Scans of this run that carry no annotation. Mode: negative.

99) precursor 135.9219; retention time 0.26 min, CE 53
61.988	100
88.987	7
100.105	7

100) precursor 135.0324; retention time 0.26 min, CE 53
65.015	32
66.955	11
81.109	12
91.993	16
92.026	64
97.934	13
99.927	100
135.033	28

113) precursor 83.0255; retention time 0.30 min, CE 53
57.093	18
61.534	17
83.026	100

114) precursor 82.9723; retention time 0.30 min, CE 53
60.639	93
63.217	97
63.240	100

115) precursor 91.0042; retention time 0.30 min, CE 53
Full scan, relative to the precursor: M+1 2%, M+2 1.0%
56.360	67
60.078	81
60.806	100
61.150	69
61.799	70

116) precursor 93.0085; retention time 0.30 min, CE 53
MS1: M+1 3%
64.007	29
65.015	79
65.999	30
90.884	23
93.010	100

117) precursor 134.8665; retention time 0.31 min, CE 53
65.015	13
91.991	13
92.026	29
99.927	62
134.867	100

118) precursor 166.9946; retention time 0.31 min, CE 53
53.315	14
68.996	100
70.813	15
72.053	17
72.709	17
91.085	17

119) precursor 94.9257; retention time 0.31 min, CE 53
54.037	43
59.916	45
71.954	48
78.928	54
91.993	82
94.926	100

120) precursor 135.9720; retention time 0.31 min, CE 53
61.988	100
91.988	11
91.993	14
93.985	9
100.927	12
135.973	20

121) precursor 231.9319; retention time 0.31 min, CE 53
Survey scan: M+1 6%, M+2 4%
51.933	8
56.952	8
61.988	100
91.993	10
99.927	15
223.117	11

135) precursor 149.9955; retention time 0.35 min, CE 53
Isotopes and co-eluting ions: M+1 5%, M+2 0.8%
60.578	60
74.665	76
79.122	100
98.515	74
112.305	65
142.225	68

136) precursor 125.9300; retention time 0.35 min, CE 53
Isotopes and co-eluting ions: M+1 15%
86.928	55
89.114	54
90.091	44
91.992	100
125.930	94

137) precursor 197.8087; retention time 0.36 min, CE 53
60.040	25
61.988	78
91.990	34
160.844	44
162.184	32
162.840	100
167.037	34

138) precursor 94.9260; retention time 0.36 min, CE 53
51.554	34
53.750	33
91.991	100
94.926	59

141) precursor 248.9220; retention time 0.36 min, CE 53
61.988	42
84.993	42
91.993	63
99.927	100
120.003	48

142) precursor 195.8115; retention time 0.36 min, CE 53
61.988	76
82.020	34
84.976	39
91.992	61
160.843	100

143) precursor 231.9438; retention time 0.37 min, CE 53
61.988	100
91.988	7
91.993	10
99.927	13
157.847	8

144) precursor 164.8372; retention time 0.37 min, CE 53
58.283	41
61.988	100
144.071	42
164.839	37

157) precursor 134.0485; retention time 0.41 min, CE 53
89.045	32
91.994	55
107.038	37
134.049	100

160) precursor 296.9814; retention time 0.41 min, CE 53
68.996	100
91.990	34
98.124	21
103.071	20
123.839	21
139.032	26
163.848	20
183.015	38
263.982	23

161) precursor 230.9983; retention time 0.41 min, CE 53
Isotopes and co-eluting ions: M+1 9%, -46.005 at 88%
68.996	100
91.990	20
133.095	15
195.049	19

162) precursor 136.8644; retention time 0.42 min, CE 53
55.977	21
67.088	22
91.994	49
99.927	44
136.864	100

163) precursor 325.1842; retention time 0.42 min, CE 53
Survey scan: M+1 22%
79.958	56
91.990	31
119.052	99
183.014	100
265.303	29
325.187	54

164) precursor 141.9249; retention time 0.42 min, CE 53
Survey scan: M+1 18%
60.554	25
60.558	26
91.455	26
91.993	34
99.927	100
109.935	57

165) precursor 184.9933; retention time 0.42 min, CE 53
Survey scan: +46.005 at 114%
56.145	33
64.257	32
68.996	100
72.443	35
87.902	32
91.242	33
98.412	38
101.989	38
139.663	37
158.285	38

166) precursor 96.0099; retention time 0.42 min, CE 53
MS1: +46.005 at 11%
50.003	50
54.064	16
61.939	15
68.014	100
96.010	43

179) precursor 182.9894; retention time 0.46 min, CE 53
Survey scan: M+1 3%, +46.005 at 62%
68.996	100
112.987	25

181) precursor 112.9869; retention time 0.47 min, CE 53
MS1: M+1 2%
68.996	100
112.987	3

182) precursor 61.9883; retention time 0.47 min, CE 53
61.988	100

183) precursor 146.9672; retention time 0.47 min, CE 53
61.988	100

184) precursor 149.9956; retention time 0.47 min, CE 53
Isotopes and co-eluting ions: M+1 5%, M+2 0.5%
52.959	18
91.990	47
98.002	19
106.006	60
127.931	23
139.064	20
149.996	100

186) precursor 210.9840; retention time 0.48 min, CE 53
51.411	79
53.556	73
65.006	85
68.996	100
77.251	93
78.473	85
94.578	96
202.004	91

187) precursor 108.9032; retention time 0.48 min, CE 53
57.453	62
58.312	62
58.880	61
60.662	63
68.520	59
73.514	66
78.928	61
79.657	59
91.990	100

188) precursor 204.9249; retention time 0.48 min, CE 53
61.988	100
91.989	23
91.994	25
158.043	19

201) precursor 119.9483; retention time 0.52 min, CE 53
61.988	100

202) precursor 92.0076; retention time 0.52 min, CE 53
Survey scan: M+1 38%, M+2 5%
50.731	65
54.336	65
55.596	65
83.436	100

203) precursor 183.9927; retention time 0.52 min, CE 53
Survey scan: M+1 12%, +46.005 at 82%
68.996	100
69.999	51
96.111	4
112.988	8
113.990	23
137.907	5
172.118	5

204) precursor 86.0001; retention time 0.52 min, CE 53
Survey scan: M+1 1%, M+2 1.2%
50.051	6
54.290	5
58.323	6
58.472	6
77.157	6
86.000	100

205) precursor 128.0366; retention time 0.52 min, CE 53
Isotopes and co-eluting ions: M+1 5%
59.323	16
63.599	15
69.321	18
71.602	14
73.926	16
75.555	17
91.990	28
119.532	17
128.037	100

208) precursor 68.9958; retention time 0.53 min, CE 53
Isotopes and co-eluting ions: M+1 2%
63.610	100

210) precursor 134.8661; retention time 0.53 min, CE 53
65.014	11
66.921	9
91.992	11
92.026	33
99.927	40
134.867	100

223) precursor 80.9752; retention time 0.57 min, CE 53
50.796	75
51.399	89
61.316	100
64.950	79

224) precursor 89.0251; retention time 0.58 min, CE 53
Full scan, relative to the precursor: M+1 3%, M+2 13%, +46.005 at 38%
50.906	9
68.352	11
69.046	11
89.025	100

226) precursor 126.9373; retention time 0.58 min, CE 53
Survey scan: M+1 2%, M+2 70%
51.787	8
57.550	10
72.260	10
72.278	9
82.947	100
89.378	9
98.241	11
100.534	9
108.809	10

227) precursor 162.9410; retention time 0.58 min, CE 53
61.988	100
80.082	3
146.914	3

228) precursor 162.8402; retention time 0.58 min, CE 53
57.259	3
58.313	4
61.988	100
66.522	3
73.687	4
85.300	3
126.192	4
162.840	22

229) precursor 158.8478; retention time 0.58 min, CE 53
79.016	91
91.990	92
100.998	100
116.938	87
117.153	92

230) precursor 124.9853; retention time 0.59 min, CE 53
58.988	4
61.988	100
72.016	5
91.990	5
96.961	23

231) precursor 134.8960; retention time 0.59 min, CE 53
65.015	26
91.991	20
92.026	62
99.927	79
105.033	18
134.896	100

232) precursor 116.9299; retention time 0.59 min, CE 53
63.897	6
73.030	28
99.927	100
116.930	56

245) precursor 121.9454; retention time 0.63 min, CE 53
58.982	3
61.988	100
96.897	3
119.988	6

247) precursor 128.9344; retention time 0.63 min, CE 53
56.433	18
58.457	17
68.519	24
69.711	20
80.654	20
83.565	19
84.944	100
85.167	20
99.927	25
115.293	22

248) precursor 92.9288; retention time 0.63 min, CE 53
54.939	23
59.060	27
65.015	100
65.999	51
92.929	90

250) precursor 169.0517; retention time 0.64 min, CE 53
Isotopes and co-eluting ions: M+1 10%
56.081	63
83.015	100
91.989	100
91.994	97

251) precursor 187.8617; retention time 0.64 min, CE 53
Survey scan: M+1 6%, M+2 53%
52.302	8
56.826	8
61.988	100
73.563	10
90.630	9
141.870	33
159.880	22
181.766	12

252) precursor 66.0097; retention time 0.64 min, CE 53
54.606	1
54.836	2
55.271	1
56.044	2
66.010	100

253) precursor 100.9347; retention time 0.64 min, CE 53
51.211	91
55.908	84
83.806	98
85.213	100

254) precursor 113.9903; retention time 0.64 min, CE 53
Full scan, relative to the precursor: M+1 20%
53.051	39
53.892	45
68.996	100
70.000	77
91.990	59
104.130	43

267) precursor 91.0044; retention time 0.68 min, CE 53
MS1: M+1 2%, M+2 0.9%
59.783	92
67.366	86
80.216	100

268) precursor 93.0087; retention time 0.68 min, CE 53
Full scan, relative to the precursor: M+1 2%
55.756	25
65.015	100
78.650	26
81.594	24
86.705	38
93.010	100

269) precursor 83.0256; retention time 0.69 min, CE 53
51.413	11
56.758	11
58.912	10
66.816	11
83.026	100

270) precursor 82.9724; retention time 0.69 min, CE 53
51.571	97
52.779	92
53.717	100
54.601	90
57.101	92
57.538	87
57.831	98
60.353	94

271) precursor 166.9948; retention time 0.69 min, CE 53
56.789	23
61.681	19
64.642	17
68.996	100
76.531	19
85.231	20
96.679	21
102.793	21
103.871	22
145.062	22

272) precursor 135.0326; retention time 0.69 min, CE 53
65.015	65
92.026	99
99.927	100
135.033	79

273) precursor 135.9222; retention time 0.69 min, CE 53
61.988	100
91.989	47
91.995	24
130.068	14

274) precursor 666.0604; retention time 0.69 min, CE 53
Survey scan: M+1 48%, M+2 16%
56.003	22
91.993	100
99.927	48
106.874	27
140.009	30
162.138	34
184.041	38
431.381	32
620.073	35
666.062	50

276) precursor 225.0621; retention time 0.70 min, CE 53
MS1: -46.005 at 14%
53.454	66
61.051	67
70.921	84
80.180	75
86.698	100
87.104	86
103.355	82
109.646	80
141.290	90
220.600	78

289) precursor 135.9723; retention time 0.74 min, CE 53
59.681	15
61.988	100
71.592	15
77.254	15
79.527	15
91.991	33
102.459	17
135.972	42

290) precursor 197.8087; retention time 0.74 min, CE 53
54.648	22
59.624	23
69.209	22
91.992	71
124.663	25
157.687	25
162.841	100
184.713	29

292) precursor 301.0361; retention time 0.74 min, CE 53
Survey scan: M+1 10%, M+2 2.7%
62.971	39
76.970	51
78.966	100
96.977	99
108.994	50
130.982	39
134.994	88
209.010	86
229.016	62
301.037	83

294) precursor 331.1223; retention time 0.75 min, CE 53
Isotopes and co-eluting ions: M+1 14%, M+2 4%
66.937	6
79.958	44
91.988	28
91.995	22
95.953	23
96.961	100
116.964	6
166.162	6
224.282	6
252.170	9

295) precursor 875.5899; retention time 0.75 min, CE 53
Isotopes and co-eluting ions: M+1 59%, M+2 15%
79.958	100
80.966	21
91.991	3
875.590	11

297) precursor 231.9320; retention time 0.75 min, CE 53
56.033	48
99.927	100
125.110	59
164.106	59

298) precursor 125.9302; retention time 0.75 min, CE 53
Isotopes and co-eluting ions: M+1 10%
57.012	59
63.970	72
65.081	66
93.122	82
125.931	100

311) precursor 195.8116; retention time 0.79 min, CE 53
77.995	41
85.608	44
160.843	100

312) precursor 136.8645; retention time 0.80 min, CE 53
51.987	19
60.015	19
60.075	20
63.059	23
91.993	100
99.927	57
136.864	70

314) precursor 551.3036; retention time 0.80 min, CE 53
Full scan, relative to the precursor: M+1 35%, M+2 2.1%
79.958	20
96.961	100
551.309	10

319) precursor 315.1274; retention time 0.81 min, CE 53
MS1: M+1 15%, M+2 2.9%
50.929	26
79.958	77
91.990	59
95.953	100
96.961	30

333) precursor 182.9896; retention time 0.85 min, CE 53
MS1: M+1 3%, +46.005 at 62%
68.996	100
112.987	23

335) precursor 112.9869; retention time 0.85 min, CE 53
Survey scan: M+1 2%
68.996	100

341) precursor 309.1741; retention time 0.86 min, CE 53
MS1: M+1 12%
79.958	45
95.953	20
96.961	100
107.034	5
309.173	28

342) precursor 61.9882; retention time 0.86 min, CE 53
61.988	100

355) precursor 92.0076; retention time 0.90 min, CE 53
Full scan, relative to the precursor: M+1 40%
53.375	89
56.692	87
66.738	100
77.018	98

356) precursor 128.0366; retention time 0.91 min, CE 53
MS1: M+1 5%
52.953	39
67.951	35
91.990	79
91.995	56
128.037	100

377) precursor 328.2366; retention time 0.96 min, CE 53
58.933	24
91.992	100
120.055	31
125.938	26
178.015	28
185.009	55
262.154	29

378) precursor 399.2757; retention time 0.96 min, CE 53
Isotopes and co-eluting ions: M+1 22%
77.888	21
79.958	100
80.966	24
91.992	57
96.961	38

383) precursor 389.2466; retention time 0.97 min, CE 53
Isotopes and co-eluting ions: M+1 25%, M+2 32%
79.958	100
80.966	21
91.988	17
91.993	25
264.175	14

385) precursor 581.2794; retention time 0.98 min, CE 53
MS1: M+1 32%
79.958	19
96.961	100
581.282	9

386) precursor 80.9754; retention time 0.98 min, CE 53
70.134	95
72.955	97
74.854	94
75.237	95
78.309	100

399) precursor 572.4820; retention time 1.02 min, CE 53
79.958	75
91.990	100
230.967	29
312.267	28
342.698	27
394.161	32
563.646	31

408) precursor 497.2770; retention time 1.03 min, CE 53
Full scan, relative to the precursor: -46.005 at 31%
79.958	100
80.966	15
91.990	4
106.982	8
124.009	4
497.277	88

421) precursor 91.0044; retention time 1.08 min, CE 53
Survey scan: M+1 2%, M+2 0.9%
50.558	100
50.735	74
58.007	91
65.951	87
85.215	88
86.027	83

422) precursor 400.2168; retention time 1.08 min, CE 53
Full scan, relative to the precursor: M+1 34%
53.042	15
79.958	100
91.991	25
124.009	47

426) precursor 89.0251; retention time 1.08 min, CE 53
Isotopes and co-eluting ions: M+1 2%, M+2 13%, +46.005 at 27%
55.351	7
81.193	8
89.025	100

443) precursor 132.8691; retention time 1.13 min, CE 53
52.030	15
64.515	15
64.728	15
75.618	19
80.535	16
83.140	16
110.234	16
115.039	17
132.870	100

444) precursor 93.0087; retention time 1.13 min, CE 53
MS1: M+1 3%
57.025	100
69.973	74

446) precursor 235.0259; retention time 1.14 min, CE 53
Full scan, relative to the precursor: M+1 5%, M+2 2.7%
91.988	45
91.993	100
95.983	45
103.111	44
127.085	37
193.809	41

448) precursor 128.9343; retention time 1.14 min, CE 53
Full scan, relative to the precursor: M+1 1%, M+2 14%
50.334	16
55.464	15
84.745	18
84.944	100
86.701	18
91.988	30
91.993	47
105.200	18

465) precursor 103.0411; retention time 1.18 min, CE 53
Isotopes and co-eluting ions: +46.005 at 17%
59.014	100
61.988	36
91.992	16
103.042	26

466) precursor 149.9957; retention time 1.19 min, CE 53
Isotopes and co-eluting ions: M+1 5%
50.636	18
80.785	19
91.991	100
139.838	20
143.626	20
144.942	22

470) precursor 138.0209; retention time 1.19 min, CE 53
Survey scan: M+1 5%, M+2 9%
65.999	29
91.994	98
108.023	100
138.021	95

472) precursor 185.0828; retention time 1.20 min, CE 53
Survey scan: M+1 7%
63.754	94
67.496	100
76.604	92
78.091	88
89.630	98
147.232	96
168.711	98

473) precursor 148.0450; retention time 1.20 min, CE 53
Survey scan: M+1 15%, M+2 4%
57.976	80
76.073	52
91.993	100
134.033	60
139.951	60

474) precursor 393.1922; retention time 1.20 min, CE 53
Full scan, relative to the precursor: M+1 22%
91.991	100
100.940	32
137.041	32
393.195	49

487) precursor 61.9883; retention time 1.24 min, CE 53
61.988	100

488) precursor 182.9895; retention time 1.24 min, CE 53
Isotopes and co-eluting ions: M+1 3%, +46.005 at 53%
68.996	100
112.987	32

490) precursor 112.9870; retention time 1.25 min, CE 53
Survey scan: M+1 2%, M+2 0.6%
68.996	100
112.987	4

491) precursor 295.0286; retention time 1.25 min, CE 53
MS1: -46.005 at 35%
61.988	40
74.991	19
91.990	11
93.002	25
150.990	56
152.970	100
194.978	11
195.120	10
249.024	15
253.887	10

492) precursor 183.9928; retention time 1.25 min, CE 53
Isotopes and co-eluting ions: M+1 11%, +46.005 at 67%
68.996	100
69.999	51
91.991	6
112.987	9
113.990	19

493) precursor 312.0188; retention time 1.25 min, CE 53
60.380	4
61.801	4
61.988	100
72.616	4
211.211	4
310.518	5

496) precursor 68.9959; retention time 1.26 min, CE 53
59.847	100

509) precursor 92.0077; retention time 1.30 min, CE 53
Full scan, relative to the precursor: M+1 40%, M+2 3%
55.225	75
55.977	81
58.782	94
72.031	100
79.383	87

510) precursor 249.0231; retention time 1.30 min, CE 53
61.476	75
66.730	74
70.762	80
79.818	90
85.441	81
86.715	90
135.641	82
137.453	84
235.129	86
242.601	100

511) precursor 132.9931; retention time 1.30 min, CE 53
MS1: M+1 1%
68.996	100
91.989	5
91.994	4
105.140	3
112.987	19

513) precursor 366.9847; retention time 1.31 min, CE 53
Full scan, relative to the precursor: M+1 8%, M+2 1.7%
53.677	3
56.695	3
68.996	100
72.658	3
104.469	3
112.711	4
112.987	20
132.548	3
161.245	4
169.761	4

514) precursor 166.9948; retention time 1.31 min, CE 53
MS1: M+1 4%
51.692	12
67.484	15
68.996	100
72.488	13
82.803	14
84.282	12
117.374	18

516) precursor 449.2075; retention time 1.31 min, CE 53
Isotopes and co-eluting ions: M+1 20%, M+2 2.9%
52.014	4
61.988	100
91.991	6
106.061	5
109.109	4
415.173	5

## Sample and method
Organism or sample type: Mus musculus
MS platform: Thermo Q Exactive Orbitrap
Time: 4 h after injection
Treatment: vehicle (saline)
Material: duodenum intestinal content
Sample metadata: chromatography: HILIC; Merck SeQuant ZIC-HILIC (150 x 2.1 mm, 5 µm); treatment group: Vehicle; sample source: Intestinal content
Dataset: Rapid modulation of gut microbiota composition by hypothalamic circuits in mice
